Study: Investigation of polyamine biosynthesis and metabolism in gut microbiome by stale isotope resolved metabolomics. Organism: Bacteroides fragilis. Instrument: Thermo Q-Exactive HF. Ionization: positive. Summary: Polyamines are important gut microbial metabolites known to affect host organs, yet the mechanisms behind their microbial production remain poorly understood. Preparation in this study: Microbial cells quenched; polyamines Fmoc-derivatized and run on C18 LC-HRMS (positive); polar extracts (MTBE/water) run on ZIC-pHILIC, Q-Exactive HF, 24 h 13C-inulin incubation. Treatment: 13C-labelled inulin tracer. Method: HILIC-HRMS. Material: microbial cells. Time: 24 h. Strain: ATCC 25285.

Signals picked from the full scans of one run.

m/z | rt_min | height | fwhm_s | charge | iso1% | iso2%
128.9537 | 18.98 | 2.3e5 | 5 | - | - | -
59.0612 | 18.99 | 2.0e6 | 2 | - | - | -
59.0612 | 19.02 | 2.1e6 | 1 | - | - | -
114.0917 | 19.02 | 5.9e5 | 6 | - | - | -
60.0452 | 19.02 | 2.9e5 | 2 | - | - | -
86.0606 | 19.02 | 2.1e5 | 3 | - | - | -
128.9537 | 19.08 | 2.2e5 | 3 | - | - | -
114.0917 | 19.08 | 5.6e5 | 5 | - | - | -
131.0817 | 19.08 | 2.4e5 | 5 | - | - | -
59.0612 | 19.10 | 2.0e6 | 3 | - | - | -
74.0971 | 19.11 | 7.3e5 | 2 | - | - | -
59.0612 | 19.13 | 2.0e6 | 2 | - | - | -
74.0971 | 19.13 | 7.4e5 | 1 | - | - | -
60.0452 | 19.13 | 2.8e5 | 1 | - | - | -
101.0795 | 19.14 | 5.9e5 | 7 | - | - | -
128.9537 | 19.14 | 2.3e5 | 8 | - | - | -
100.0782 | 19.15 | 2.1e5 | 1 | 1 | 9 | -
59.0612 | 19.15 | 2.0e6 | 2 | - | - | -
60.0452 | 19.15 | 2.6e5 | 1 | - | - | -
74.0971 | 19.16 | 7.4e5 | 2 | - | - | -
114.0917 | 19.16 | 5.1e5 | 1 | - | - | -
131.0817 | 19.16 | 2.4e5 | 6 | - | - | -
59.0612 | 19.17 | 2.1e6 | 2 | - | - | -
101.0796 | 19.17 | 5.4e5 | 2 | - | - | -
60.0452 | 19.17 | 2.8e5 | 2 | - | - | -
60.0452 | 19.20 | 3.0e5 | 3 | - | - | -
130.0979 | 19.21 | 7.3e5 | 1 | - | - | -
130.0977 | 19.22 | 8.3e5 | 2 | - | - | -
101.0795 | 19.23 | 5.7e5 | 3 | - | - | -
103.1317 | 19.23 | 2.2e5 | 1 | - | - | -
103.1315 | 19.24 | 2.7e5 | 1 | - | - | -
128.9537 | 19.24 | 2.3e5 | 2 | - | - | -
74.0971 | 19.25 | 7.3e5 | 3 | - | - | -
130.0977 | 19.25 | 8.9e5 | 1 | - | - | -
59.0612 | 19.26 | 2.0e6 | 3 | - | - | -
103.1316 | 19.26 | 2.6e5 | 4 | - | - | -
59.0611 | 19.29 | 1.7e6 | 2 | - | - | -
128.9537 | 19.30 | 2.2e5 | 2 | - | - | -
101.0797 | 19.31 | 5.1e5 | 2 | - | - | -
128.9537 | 19.32 | 2.2e5 | 3 | - | - | -
59.0612 | 19.33 | 1.9e6 | 3 | - | - | -
114.0917 | 19.33 | 5.7e5 | 7 | - | - | -
60.0452 | 19.33 | 2.9e5 | 3 | - | - | -
59.0611 | 19.33 | 1.8e6 | 1 | - | - | -
103.1315 | 19.36 | 2.6e5 | 6 | - | - | -
131.0817 | 19.36 | 2.3e5 | 10 | - | - | -
74.0971 | 19.37 | 7.3e5 | 2 | - | - | -
59.0611 | 19.37 | 1.9e6 | 1 | - | - | -
60.0452 | 19.38 | 2.9e5 | 3 | - | - | -
59.0611 | 19.39 | 2.0e6 | 2 | - | - | -
114.0917 | 19.39 | 5.7e5 | 12 | - | - | -
131.0817 | 19.39 | 2.4e5 | 2 | - | - | -
128.9537 | 19.40 | 2.1e5 | 2 | - | - | -
60.0452 | 19.42 | 3.0e5 | 2 | - | - | -
59.0612 | 19.42 | 1.9e6 | 2 | - | - | -
59.0612 | 19.45 | 1.9e6 | 4 | - | - | -
74.0971 | 19.45 | 7.1e5 | 2 | - | - | -
112.0873 | 19.46 | 2.5e5 | 19 | - | - | -
60.0452 | 19.47 | 2.8e5 | 2 | - | - | -
103.1315 | 19.48 | 2.5e5 | 5 | - | - | -
128.9537 | 19.50 | 2.2e5 | 5 | - | - | -
59.0612 | 19.51 | 1.8e6 | 1 | - | - | -
101.0798 | 19.51 | 5.2e5 | 1 | - | - | -
74.0971 | 19.51 | 7.3e5 | 1 | - | - | -
59.0612 | 19.52 | 1.7e6 | 1 | - | - | -
101.0795 | 19.55 | 6.0e5 | 3 | - | - | -
114.0917 | 19.55 | 5.5e5 | 6 | - | - | -
100.0783 | 19.55 | 2.2e5 | 1 | 1 | 10 | -
112.0873 | 19.57 | 2.6e5 | 3 | 1 | 7 | -
103.1315 | 19.57 | 2.5e5 | 4 | - | - | -
128.9537 | 19.57 | 2.3e5 | 6 | - | - | -
59.0612 | 19.58 | 1.8e6 | 2 | - | - | -
74.0971 | 19.58 | 7.9e5 | 5 | - | - | -
59.0612 | 19.62 | 1.8e6 | 3 | - | - | -
130.0977 | 19.63 | 1.9e6 | 51 | 1 | 6 | -
74.0971 | 19.64 | 7.7e5 | 3 | - | - | -
60.0452 | 19.64 | 2.7e5 | 3 | - | - | -
114.0917 | 19.64 | 5.2e5 | 3 | - | - | -
60.0452 | 19.68 | 2.9e5 | 4 | - | - | -
112.0873 | 19.68 | 2.7e5 | 3 | - | - | -
74.0971 | 19.68 | 7.4e5 | 2 | - | - | -
112.0873 | 19.72 | 2.2e5 | 1 | - | - | -
60.0452 | 19.74 | 3.0e5 | 2 | - | - | -
59.0612 | 19.74 | 1.8e6 | 3 | - | - | -
74.0971 | 19.74 | 7.5e5 | 4 | - | - | -
112.0873 | 19.74 | 2.5e5 | 1 | - | - | -
114.0917 | 19.75 | 5.1e5 | 7 | - | - | -
128.9537 | 19.75 | 2.2e5 | 9 | - | - | -
74.0971 | 19.78 | 7.2e5 | 1 | - | - | -
112.0873 | 19.78 | 2.4e5 | 3 | - | - | -
128.9537 | 19.78 | 2.4e5 | 3 | - | - | -
59.0612 | 19.79 | 1.8e6 | 2 | - | - | -
60.0452 | 19.80 | 2.9e5 | 5 | - | - | -
101.0796 | 19.81 | 5.4e5 | 1 | - | - | -
112.0873 | 19.81 | 2.3e5 | 4 | - | - | -
128.9537 | 19.83 | 2.3e5 | 2 | - | - | -
103.1315 | 19.83 | 2.5e5 | 9 | - | - | -
114.0917 | 19.84 | 5.3e5 | 3 | - | - | -
59.0612 | 19.85 | 1.7e6 | 5 | - | - | -
60.0452 | 19.85 | 3.0e5 | 3 | - | - | -
74.0971 | 19.86 | 7.7e5 | 3 | - | - | -
114.0917 | 19.86 | 5.7e5 | 4 | - | - | -
112.0873 | 19.87 | 2.2e5 | 2 | - | - | -
128.9537 | 19.88 | 2.4e5 | 5 | - | - | -
131.0817 | 19.89 | 2.3e5 | 26 | - | - | -
112.0872 | 19.91 | 2.2e5 | 3 | - | - | -
59.0611 | 19.92 | 1.8e6 | 1 | - | - | -
74.0971 | 19.94 | 7.5e5 | 3 | - | - | -
59.0611 | 19.94 | 1.8e6 | 1 | - | - | -
112.0873 | 19.95 | 2.2e5 | 5 | - | - | -
59.0611 | 19.95 | 1.6e6 | 1 | - | - | -
74.0971 | 19.96 | 7.4e5 | 2 | - | - | -
128.9537 | 19.96 | 2.3e5 | 1 | - | - | -
60.0452 | 19.98 | 2.7e5 | 3 | - | - | -
128.9537 | 20.01 | 2.4e5 | 3 | - | - | -
113.1077 | 20.01 | 2.2e5 | 3 | - | - | -
74.0971 | 20.03 | 7.3e5 | 1 | - | - | -
128.9537 | 20.04 | 2.4e5 | 3 | - | - | -
60.0452 | 20.05 | 2.7e5 | 8 | - | - | -
103.1315 | 20.05 | 2.4e5 | 1 | - | - | -
103.1316 | 20.07 | 2.4e5 | 1 | - | - | -
59.0611 | 20.07 | 1.7e6 | 1 | - | - | -
74.0971 | 20.08 | 7.1e5 | 2 | - | - | -
59.0611 | 20.09 | 1.6e6 | 1 | - | - | -
284.1969 | 20.09 | 4.3e5 | 251 | - | - | -
103.1315 | 20.09 | 2.6e5 | 2 | - | - | -
59.0611 | 20.11 | 1.7e6 | 2 | - | - | -
59.0611 | 20.14 | 1.8e6 | 2 | - | - | -
101.0794 | 20.16 | 5.5e5 | 1 | - | - | -
128.9537 | 20.19 | 2.9e5 | 8 | - | - | -
59.0611 | 20.19 | 1.5e6 | 1 | - | - | -
74.0971 | 20.19 | 7.6e5 | 3 | - | - | -
103.1315 | 20.19 | 2.5e5 | 11 | - | - | -
60.0452 | 20.20 | 2.8e5 | 3 | - | - | -
74.0971 | 20.24 | 7.6e5 | 2 | - | - | -
74.0971 | 20.25 | 7.5e5 | 3 | - | - | -
60.0452 | 20.25 | 2.8e5 | 2 | - | - | -
59.0612 | 20.26 | 1.7e6 | 4 | - | - | -
60.0452 | 20.28 | 2.9e5 | 1 | - | - | -
59.0611 | 20.29 | 1.7e6 | 7 | - | - | -
114.0917 | 20.30 | 4.8e5 | 2 | - | - | -
131.0816 | 20.30 | 2.3e5 | 7 | - | - | -
60.0452 | 20.31 | 2.8e5 | 4 | - | - | -
74.0971 | 20.32 | 7.3e5 | 4 | - | - | -
128.9537 | 20.32 | 3.1e5 | 5 | - | - | -
114.0916 | 20.34 | 4.8e5 | 3 | - | - | -
101.0798 | 20.38 | 5.5e5 | 1 | - | - | -
74.0971 | 20.38 | 7.6e5 | 2 | - | - | -
130.1592 | 20.38 | 3.5e5 | 31 | - | - | -
59.0611 | 20.39 | 1.6e6 | 3 | - | - | -
114.0917 | 20.39 | 4.7e5 | 3 | - | - | -
128.9537 | 20.39 | 3.3e5 | 3 | - | - | -
130.0977 | 20.40 | 5.3e5 | 2 | - | - | -
103.1320 | 20.40 | 2.1e5 | 2 | - | - | -
74.0971 | 20.42 | 7.0e5 | 1 | - | - | -
128.9537 | 20.42 | 3.2e5 | 3 | - | - | -
60.0452 | 20.44 | 2.7e5 | 2 | - | - | -
59.0612 | 20.45 | 1.5e6 | 2 | - | - | -
59.0611 | 20.46 | 1.5e6 | 1 | - | - | -
128.9537 | 20.47 | 3.3e5 | 1 | - | - | -
103.1319 | 20.48 | 2.3e5 | 1 | - | - | -
128.9537 | 20.48 | 3.8e5 | 2 | - | - | -
59.0612 | 20.49 | 1.5e6 | 4 | - | - | -
74.0971 | 20.49 | 7.2e5 | 3 | - | - | -
60.0452 | 20.50 | 2.7e5 | 3 | - | - | -
128.9537 | 20.50 | 3.3e5 | 1 | - | - | -
114.0917 | 20.51 | 4.7e5 | 15 | - | - | -
130.0977 | 20.51 | 4.6e5 | 4 | - | - | -
74.0971 | 20.52 | 6.9e5 | 2 | - | - | -
128.9537 | 20.53 | 3.5e5 | 2 | - | - | -
130.0977 | 20.53 | 4.1e5 | 5 | - | - | -
126.0528 | 20.54 | 2.5e5 | 4 | - | - | -
59.0611 | 20.55 | 1.4e6 | 1 | - | - | -
128.9537 | 20.56 | 3.7e5 | 2 | - | - | -
74.0971 | 20.57 | 7.2e5 | 1 | - | - | -
60.0452 | 20.57 | 2.7e5 | 1 | - | - | -
59.0612 | 20.58 | 1.4e6 | 2 | - | - | -
131.0817 | 20.58 | 2.4e5 | 24 | - | - | -
60.0452 | 20.59 | 2.7e5 | 3 | - | - | -
74.0971 | 20.61 | 7.2e5 | 2 | - | - | -
126.0528 | 20.61 | 2.5e5 | 6 | - | - | -
128.9537 | 20.62 | 4.0e5 | 3 | - | - | -
130.0977 | 20.62 | 3.7e5 | 2 | - | - | -
59.0612 | 20.62 | 1.4e6 | 2 | - | - | -
60.0452 | 20.64 | 3.0e5 | 1 | - | - | -
74.0971 | 20.66 | 7.3e5 | 3 | - | - | -
103.1315 | 20.66 | 2.4e5 | 2 | - | - | -
60.0452 | 20.67 | 2.6e5 | 3 | - | - | -
104.0710 | 20.69 | 1.2e6 | 22 | - | - | -
128.9537 | 20.69 | 4.2e5 | 4 | - | - | -
59.0612 | 20.70 | 1.6e6 | 3 | - | - | -
74.0971 | 20.70 | 7.9e5 | 1 | - | - | -
60.0452 | 20.70 | 2.8e5 | 1 | - | - | -
128.9537 | 20.70 | 4.4e5 | 1 | - | - | -
103.1315 | 20.71 | 2.3e5 | 5 | - | - | -
74.0971 | 20.72 | 7.4e5 | 2 | - | - | -
114.0917 | 20.73 | 4.6e5 | 19 | - | - | -
126.0528 | 20.74 | 2.6e5 | 13 | - | - | -
59.0612 | 20.75 | 1.4e6 | 2 | - | - | -
74.0971 | 20.75 | 7.7e5 | 2 | - | - | -
60.0452 | 20.75 | 2.8e5 | 2 | - | - | -
130.0977 | 20.76 | 2.8e5 | 3 | - | - | -
59.0611 | 20.78 | 1.4e6 | 2 | - | - | -
74.0971 | 20.78 | 7.1e5 | 2 | - | - | -
114.0919 | 20.79 | 3.8e5 | 2 | - | - | -
130.0977 | 20.80 | 2.8e5 | 2 | - | - | -
130.0977 | 20.82 | 2.6e5 | 2 | - | - | -
59.0611 | 20.87 | 1.3e6 | 1 | - | - | -
130.0976 | 20.88 | 2.5e5 | 2 | - | - | -
59.0611 | 20.88 | 1.4e6 | 4 | - | - | -
74.0971 | 20.88 | 7.1e5 | 4 | - | - | -
60.0452 | 20.88 | 2.8e5 | 7 | - | - | -
130.0977 | 20.90 | 2.3e5 | 2 | - | - | -
74.0971 | 20.92 | 7.0e5 | 2 | - | - | -
60.0452 | 20.94 | 2.9e5 | 4 | - | - | -
234.0771 | 20.94 | 7.3e5 | 77 | 1 | 8 | -
131.0817 | 20.94 | 2.2e5 | 5 | - | - | -
59.0612 | 20.95 | 1.3e6 | 3 | - | - | -
74.0971 | 20.96 | 6.8e5 | 1 | - | - | -
130.0976 | 20.98 | 2.2e5 | 2 | - | - | -
62.9825 | 20.98 | 3.3e5 | 5 | - | - | -
74.0971 | 20.99 | 6.7e5 | 1 | - | - | -
128.9537 | 21.00 | 1.5e6 | 9 | 1 | 1 | -
59.0611 | 21.00 | 1.3e6 | 2 | - | - | -
101.0795 | 21.00 | 5.5e5 | 7 | - | - | -
168.9461 | 21.00 | 4.7e5 | 13 | - | - | -
114.0917 | 21.00 | 4.1e5 | 2 | - | - | -
234.9178 | 21.00 | 2.9e5 | 12 | - | - | -
60.0452 | 21.00 | 2.5e5 | 3 | - | - | -
64.0165 | 21.00 | 2.5e5 | 3 | - | - | -
62.9825 | 21.00 | 4.2e5 | 3 | - | - | -
